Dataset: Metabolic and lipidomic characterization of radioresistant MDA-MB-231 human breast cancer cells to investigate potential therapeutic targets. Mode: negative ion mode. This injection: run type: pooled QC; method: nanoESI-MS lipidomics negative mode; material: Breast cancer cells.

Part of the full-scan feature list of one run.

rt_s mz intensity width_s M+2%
55 576.2 5.3e3 6 -
55 835.2 3.8e3 5 -
55 632.3 3.5e3 9 -
55 1062.6 3.0e3 11 -
55 721.5 2.9e3 4 -
55 601.9 2.8e3 7 -
55 792.4 2.8e3 11 -
55 761.6 5.6e3 1 -
55 808.9 4.7e3 3 -
55 567.5 4.3e3 2 -
55 551.4 3.7e3 2 -
55 1038.6 3.6e3 11 -
55 718.5 6.9e3 4 -
55 887.7 6.5e3 1 -
55 587.9 4.9e3 3 -
55 1013.5 3.7e3 3 -
55 837.6 3.5e3 5 -
55 595.2 6.8e3 5 -
55 590.1 6.3e3 11 -
55 508.9 5.9e3 3 -
55 512.1 3.0e3 1 -
55 732.3 2.8e3 6 -
55 1068.6 4.1e3 8 -
55 577.4 4.0e3 7 -
55 540.1 3.7e3 8 -
55 749.5 3.5e3 8 -
55 569.2 3.4e3 5 -
55 844.4 3.3e3 9 -
55 863.7 6.5e3 2 -
55 618.1 4.0e3 8 -
55 597.9 3.9e3 10 -
55 776.6 3.4e3 6 -
55 1061.6 3.1e3 10 -
56 833.5 3.7e3 20 -
56 887.1 3.5e3 1 -
56 593.2 4.1e3 4 -
56 1064.5 3.8e3 1 -
56 806.3 3.7e3 2 -
56 774.6 3.6e3 6 -
56 1065.1 3.5e3 6 -
